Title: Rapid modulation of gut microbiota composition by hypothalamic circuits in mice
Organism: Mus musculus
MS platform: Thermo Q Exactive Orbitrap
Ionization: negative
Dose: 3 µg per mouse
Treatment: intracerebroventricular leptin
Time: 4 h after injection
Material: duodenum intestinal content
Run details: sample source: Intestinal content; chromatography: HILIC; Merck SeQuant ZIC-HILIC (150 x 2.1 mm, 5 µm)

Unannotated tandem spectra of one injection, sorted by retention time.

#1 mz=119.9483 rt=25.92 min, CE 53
strong (>30%): 61.988
weak (<5%): 91.993

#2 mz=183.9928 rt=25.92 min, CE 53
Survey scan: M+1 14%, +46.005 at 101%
strong (>30%): 68.996 69.999
medium (5-30%): 57.976 60.070 112.987 113.991 128.975

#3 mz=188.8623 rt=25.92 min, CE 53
strong (>30%): 61.988
medium (5-30%): 91.992 102.065 124.893 142.870 144.932 160.880

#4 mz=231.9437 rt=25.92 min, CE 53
strong (>30%): 61.988
medium (5-30%): 99.927
weak (<5%): 76.900 142.113 214.248

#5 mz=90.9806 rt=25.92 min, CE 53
strong (>30%): 53.088 54.838 56.110 57.497 59.799

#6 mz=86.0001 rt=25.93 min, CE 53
strong (>30%): 86.000
medium (5-30%): 68.447

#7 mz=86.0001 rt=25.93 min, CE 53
strong (>30%): 54.599 59.662 61.128

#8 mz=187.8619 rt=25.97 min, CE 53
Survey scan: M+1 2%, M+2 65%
strong (>30%): 61.988 141.869 159.880
medium (5-30%): 187.862

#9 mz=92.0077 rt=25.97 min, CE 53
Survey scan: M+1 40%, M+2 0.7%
strong (>30%): 91.991

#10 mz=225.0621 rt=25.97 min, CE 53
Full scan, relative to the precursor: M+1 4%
strong (>30%): 61.988 87.926 104.929
medium (5-30%): 69.040 91.990 103.922

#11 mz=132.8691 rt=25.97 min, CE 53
strong (>30%): 68.996 132.869
medium (5-30%): 69.956 91.858 103.916 112.987 115.005 115.015 123.071

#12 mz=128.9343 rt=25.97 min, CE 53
strong (>30%): 84.944
medium (5-30%): 52.276 54.388 63.462 75.410 102.399

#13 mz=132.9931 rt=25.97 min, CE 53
strong (>30%): 68.996
medium (5-30%): 53.291 53.647 66.620 77.383 91.990 121.536

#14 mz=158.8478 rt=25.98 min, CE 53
strong (>30%): 50.766 53.461 64.318 71.316 73.442 80.336 91.989 91.994 158.848

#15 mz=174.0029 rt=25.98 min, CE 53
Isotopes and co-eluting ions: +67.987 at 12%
strong (>30%): 61.988
medium (5-30%): 55.296 82.342 85.644 97.972 147.295 149.233

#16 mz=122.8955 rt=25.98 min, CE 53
strong (>30%): 56.161 66.457 91.611 96.657 102.008 122.896

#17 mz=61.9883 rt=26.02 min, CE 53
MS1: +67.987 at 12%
strong (>30%): 61.988

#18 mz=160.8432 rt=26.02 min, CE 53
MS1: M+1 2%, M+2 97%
strong (>30%): 160.843
weak (<5%): 85.886 121.072 121.081

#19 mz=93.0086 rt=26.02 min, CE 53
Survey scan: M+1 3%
strong (>30%): 50.727 51.788 70.615 75.538 93.010

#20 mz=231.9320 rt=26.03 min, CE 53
strong (>30%): 61.988
medium (5-30%): 71.879 99.927 154.972

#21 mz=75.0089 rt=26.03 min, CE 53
strong (>30%): 75.009
medium (5-30%): 51.158 51.575 58.659 60.079 63.910 67.550

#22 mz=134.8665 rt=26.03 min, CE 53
strong (>30%): 65.015 92.026 134.867
medium (5-30%): 66.010 89.025

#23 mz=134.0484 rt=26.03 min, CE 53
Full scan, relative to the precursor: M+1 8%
strong (>30%): 107.038 134.049
medium (5-30%): 52.346 52.453 53.325 55.827 56.870 66.535 68.508 71.643 85.167 85.876

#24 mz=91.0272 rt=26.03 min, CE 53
strong (>30%): 51.584 52.589 53.898 72.548 83.060

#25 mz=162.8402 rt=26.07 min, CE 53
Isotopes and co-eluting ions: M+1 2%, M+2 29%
strong (>30%): 162.840
medium (5-30%): 61.988
weak (<5%): 60.915 75.950 101.932 141.947

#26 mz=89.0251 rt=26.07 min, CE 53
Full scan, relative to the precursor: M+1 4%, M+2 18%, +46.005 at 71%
strong (>30%): 89.025
weak (<5%): 71.014 73.867 82.955

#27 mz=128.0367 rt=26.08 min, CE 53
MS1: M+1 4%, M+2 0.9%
strong (>30%): 128.037
medium (5-30%): 61.428 91.992 115.690

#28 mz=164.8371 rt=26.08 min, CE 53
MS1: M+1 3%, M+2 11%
strong (>30%): 164.837
medium (5-30%): 65.920 96.961 163.194

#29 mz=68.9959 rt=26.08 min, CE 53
strong (>30%): 63.221

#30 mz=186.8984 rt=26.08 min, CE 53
strong (>30%): 61.988 122.896
medium (5-30%): 91.992 166.167 186.899
weak (<5%): 76.071 79.923 99.857

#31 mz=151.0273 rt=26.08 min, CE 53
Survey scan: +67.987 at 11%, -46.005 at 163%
strong (>30%): 57.071 75.947 122.884 151.028

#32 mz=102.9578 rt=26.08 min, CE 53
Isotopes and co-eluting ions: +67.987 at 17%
strong (>30%): 56.941 59.942 61.988 91.991 92.967

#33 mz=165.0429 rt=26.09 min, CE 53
strong (>30%): 65.999 78.959 91.992 165.043
medium (5-30%): 51.908

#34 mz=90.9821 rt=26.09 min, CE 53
strong (>30%): 50.139 53.788 66.296 79.222 80.837

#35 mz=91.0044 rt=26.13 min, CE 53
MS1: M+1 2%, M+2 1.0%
strong (>30%): 50.019 50.665 53.959 57.775 61.213 72.657 78.716 84.518

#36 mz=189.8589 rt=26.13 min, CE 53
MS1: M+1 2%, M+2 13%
strong (>30%): 61.988 143.867 161.877
medium (5-30%): 189.859

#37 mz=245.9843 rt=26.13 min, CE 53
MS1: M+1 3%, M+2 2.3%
strong (>30%): 61.988

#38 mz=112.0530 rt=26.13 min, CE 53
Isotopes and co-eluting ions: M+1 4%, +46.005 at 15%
strong (>30%): 112.053
medium (5-30%): 60.077 60.962 91.992

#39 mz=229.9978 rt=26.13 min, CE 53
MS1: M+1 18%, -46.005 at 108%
strong (>30%): 68.996 69.999
medium (5-30%): 91.990 112.987 113.991

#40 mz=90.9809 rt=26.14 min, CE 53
strong (>30%): 55.622

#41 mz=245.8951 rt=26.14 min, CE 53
strong (>30%): 61.988

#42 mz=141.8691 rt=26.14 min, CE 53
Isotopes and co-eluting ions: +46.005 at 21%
strong (>30%): 52.862 57.393 60.081 77.312 82.408 87.635 89.633 101.958 113.306 133.257 141.870

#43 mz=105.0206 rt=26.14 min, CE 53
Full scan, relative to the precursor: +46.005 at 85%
strong (>30%): 59.014
medium (5-30%): 51.192 55.234 63.628 69.803 87.505 94.117

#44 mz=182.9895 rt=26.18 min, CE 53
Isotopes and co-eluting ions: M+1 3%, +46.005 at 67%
strong (>30%): 68.996
medium (5-30%): 112.987

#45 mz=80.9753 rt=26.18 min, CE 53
strong (>30%): 50.063 51.993 65.949 72.101

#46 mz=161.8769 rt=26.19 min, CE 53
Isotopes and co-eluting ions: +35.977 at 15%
strong (>30%): 143.866 161.877
medium (5-30%): 50.992 138.893

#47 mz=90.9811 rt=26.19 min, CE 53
strong (>30%): 52.586 54.891 57.616 58.105 58.167 66.406 77.584 83.533

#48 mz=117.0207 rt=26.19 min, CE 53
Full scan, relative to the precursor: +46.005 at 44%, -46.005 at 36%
strong (>30%): 73.030
medium (5-30%): 82.206 99.927

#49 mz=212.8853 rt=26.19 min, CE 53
strong (>30%): 61.988 120.900
medium (5-30%): 83.039 91.991 160.203 184.903

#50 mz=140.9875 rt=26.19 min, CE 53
strong (>30%): 51.894 61.753 65.432 71.382 79.665 91.992 100.174

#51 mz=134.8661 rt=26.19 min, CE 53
strong (>30%): 65.015 92.026 134.867
medium (5-30%): 66.010 89.025 102.907
weak (<5%): 58.964
